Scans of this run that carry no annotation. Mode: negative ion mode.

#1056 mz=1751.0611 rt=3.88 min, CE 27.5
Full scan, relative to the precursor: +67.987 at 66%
130.503:0.413,
155.464:0.486,
159.404:0.565,
264.675:0.609,
304.378:0.847,
363.783:0.859,
500.466:0.772,
508.343:0.819,
523.849:0.796,
555.688:0.756,
682.699:0.836,
717.379:0.780,
766.747:0.914,
779.412:1.000,
1075.062:0.893

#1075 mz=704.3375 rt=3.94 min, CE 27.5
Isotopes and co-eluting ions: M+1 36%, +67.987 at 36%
91.975:1.000,
97.882:0.330,
112.987:0.619,
238.114:0.352,
613.267:0.402

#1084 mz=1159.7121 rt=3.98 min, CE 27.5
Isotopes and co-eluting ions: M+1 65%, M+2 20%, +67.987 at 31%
91.971:0.036,
91.977:0.122,
112.987:1.000,
283.264:0.167,
508.340:0.157,
528.132:0.020,
885.949:0.021,
1006.211:0.020,
1113.045:0.021

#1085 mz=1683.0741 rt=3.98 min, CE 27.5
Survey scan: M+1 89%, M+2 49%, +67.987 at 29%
139.799:0.085,
146.621:0.086,
157.297:0.088,
183.609:0.111,
188.348:0.084,
203.170:0.094,
247.488:0.107,
283.264:0.557,
384.365:0.109,
437.647:0.137,
508.342:1.000,
529.259:0.134,
659.233:0.123,
719.996:0.140,
728.037:0.160,
1034.273:0.168

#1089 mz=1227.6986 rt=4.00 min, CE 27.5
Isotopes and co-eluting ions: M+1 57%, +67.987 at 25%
91.972:0.292,
91.978:0.360,
112.987:1.000,
137.919:0.055,
179.075:0.054,
434.435:0.061,
508.340:0.092,
916.776:0.060

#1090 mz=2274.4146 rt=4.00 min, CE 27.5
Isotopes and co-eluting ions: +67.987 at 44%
172.609:0.316,
172.692:0.302,
177.277:0.340,
216.763:0.371,
262.402:0.360,
299.251:0.416,
326.549:0.396,
331.490:0.377,
349.645:0.445,
450.534:0.463,
469.602:0.428,
508.340:1.000,
518.176:0.511,
758.507:0.465,
791.605:0.591,
827.721:0.586,
946.220:0.562,
1868.733:0.658

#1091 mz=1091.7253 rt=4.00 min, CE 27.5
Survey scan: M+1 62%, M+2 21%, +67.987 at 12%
91.975:0.051,
224.070:0.078,
242.080:0.021,
283.265:0.881,
508.341:1.000

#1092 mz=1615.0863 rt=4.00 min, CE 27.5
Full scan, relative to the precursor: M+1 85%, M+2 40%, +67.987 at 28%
224.070:0.042,
283.264:0.671,
508.341:1.000

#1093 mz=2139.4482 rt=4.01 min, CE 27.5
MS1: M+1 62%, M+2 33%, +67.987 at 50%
224.070:0.039,
283.264:0.591,
284.267:0.048,
508.341:1.000,
509.345:0.131,
568.362:0.032

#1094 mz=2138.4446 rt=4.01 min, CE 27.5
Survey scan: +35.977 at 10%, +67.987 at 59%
224.070:0.039,
242.079:0.021,
283.265:0.500,
508.341:1.000,
843.109:0.020

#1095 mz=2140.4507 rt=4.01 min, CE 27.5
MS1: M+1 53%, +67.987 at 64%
224.069:0.051,
283.264:0.643,
284.268:0.166,
508.341:1.000,
509.344:0.364,
510.346:0.034

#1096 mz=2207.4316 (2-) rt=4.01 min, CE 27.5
312.045:0.037,
335.865:0.030,
425.898:0.037,
508.341:1.000,
509.345:0.151,
568.361:0.108,
1340.072:0.044,
1855.245:0.052,
1914.707:0.048,
2024.225:0.049,
2083.768:0.055

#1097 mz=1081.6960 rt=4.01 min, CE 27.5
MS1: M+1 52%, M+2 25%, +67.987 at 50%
91.972:0.218,
91.978:0.305,
227.743:0.090,
283.264:0.889,
434.124:0.092,
461.673:0.083,
508.342:1.000,
536.400:0.090,
590.565:0.100,
591.715:0.091,
693.032:0.089

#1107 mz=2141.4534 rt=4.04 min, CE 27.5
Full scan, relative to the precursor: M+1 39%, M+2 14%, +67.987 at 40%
206.253:0.031,
208.733:0.033,
224.071:0.033,
283.265:0.691,
284.268:0.223,
288.484:0.035,
508.342:1.000,
509.345:0.538,
510.346:0.140,
699.703:0.046

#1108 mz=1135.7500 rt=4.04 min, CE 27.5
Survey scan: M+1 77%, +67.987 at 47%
89.025:1.000,
91.974:0.856,
239.785:0.148,
283.263:0.242,
508.337:0.305,
670.184:0.156

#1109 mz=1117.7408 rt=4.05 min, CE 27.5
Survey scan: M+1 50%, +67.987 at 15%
88.922:0.047,
91.974:0.321,
98.030:0.055,
206.085:0.054,
224.070:0.148,
283.264:0.860,
309.280:1.000,
508.340:0.867,
534.358:0.915,
607.255:0.066

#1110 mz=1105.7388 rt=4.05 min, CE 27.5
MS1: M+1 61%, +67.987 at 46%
91.972:0.331,
91.978:0.371,
141.149:0.139,
151.186:0.139,
173.192:0.139,
179.109:0.144,
187.092:0.140,
283.264:0.884,
334.057:0.144,
354.436:0.188,
508.340:1.000,
737.792:0.183,
740.467:0.168,
880.989:0.177,
898.928:0.152

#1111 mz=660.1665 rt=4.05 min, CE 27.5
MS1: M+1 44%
91.973:0.467,
91.979:0.355,
123.969:0.168,
191.961:0.209,
461.414:0.186,
486.881:0.199,
511.161:0.253,
526.185:0.266,
570.179:0.308,
602.163:1.000

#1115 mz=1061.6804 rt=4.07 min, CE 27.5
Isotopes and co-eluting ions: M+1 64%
91.974:0.578,
243.960:0.120,
283.265:1.000,
305.245:0.123,
339.338:0.116,
451.026:0.114,
538.319:0.620,
684.610:0.124

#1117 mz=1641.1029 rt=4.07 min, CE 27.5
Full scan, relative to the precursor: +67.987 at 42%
172.376:0.159,
283.265:0.500,
309.281:0.564,
399.334:0.224,
508.345:1.000,
534.359:0.508

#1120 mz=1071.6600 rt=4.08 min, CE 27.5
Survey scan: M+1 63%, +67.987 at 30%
76.075:0.064,
76.953:0.060,
91.038:0.075,
91.973:0.258,
91.979:0.175,
283.264:0.871,
374.152:0.079,
480.309:1.000,
603.121:0.099

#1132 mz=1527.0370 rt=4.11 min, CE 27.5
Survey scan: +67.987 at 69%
105.058:0.152,
145.753:0.137,
146.316:0.147,
283.265:1.000,
300.451:0.139,
335.594:0.149,
442.482:0.151,
480.309:0.865,
1199.207:0.159,
1360.020:0.176

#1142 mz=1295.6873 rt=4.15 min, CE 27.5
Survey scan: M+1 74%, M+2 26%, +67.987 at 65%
91.976:0.310,
112.987:1.000,
274.242:0.117,
573.507:0.104

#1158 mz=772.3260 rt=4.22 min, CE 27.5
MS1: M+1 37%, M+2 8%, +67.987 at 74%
79.935:0.311,
83.010:0.373,
91.976:1.000,
112.987:0.447,
476.147:0.396,
543.943:0.407,
746.328:0.396

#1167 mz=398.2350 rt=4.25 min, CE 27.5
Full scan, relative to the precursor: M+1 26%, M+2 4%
91.971:0.023,
91.977:0.031,
95.984:0.018,
320.098:0.020,
398.234:1.000

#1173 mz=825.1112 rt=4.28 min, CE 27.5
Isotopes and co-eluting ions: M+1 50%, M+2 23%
64.816:0.490,
66.125:0.581,
78.614:0.494,
83.632:0.593,
91.977:1.000,
118.430:0.534,
257.364:0.573

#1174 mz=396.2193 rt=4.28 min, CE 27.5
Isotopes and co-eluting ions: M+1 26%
91.975:0.035,
269.175:0.023,
396.218:1.000

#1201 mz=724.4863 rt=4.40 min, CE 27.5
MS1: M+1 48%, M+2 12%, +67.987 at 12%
67.083:0.041,
71.027:0.043,
71.997:0.056,
91.972:0.098,
91.977:0.110,
130.915:0.048,
183.943:0.046,
332.068:0.056,
406.344:0.063,
431.209:0.054,
724.483:1.000

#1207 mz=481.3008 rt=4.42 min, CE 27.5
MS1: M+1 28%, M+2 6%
66.893:0.039,
91.973:0.051,
91.977:0.049,
196.814:0.035,
256.236:0.070,
284.268:0.069,
316.004:0.046,
409.312:0.072,
481.298:1.000

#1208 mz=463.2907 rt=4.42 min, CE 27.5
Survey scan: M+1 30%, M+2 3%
74.920:0.016,
91.975:0.047,
96.961:0.249,
125.919:0.016,
147.083:0.018,
450.917:0.020,
463.289:1.000

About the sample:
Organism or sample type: Mus musculus
MS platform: Thermo Q Exactive Orbitrap
Medium: linoleic acid-enriched diet
Material: blood plasma
Treatment: vehicle
Sample: chromatography: Reversed phase; Thermo Acclaim C30 (150 x 2.1mm,3um); sample source: Plasma; diet: LA
Title: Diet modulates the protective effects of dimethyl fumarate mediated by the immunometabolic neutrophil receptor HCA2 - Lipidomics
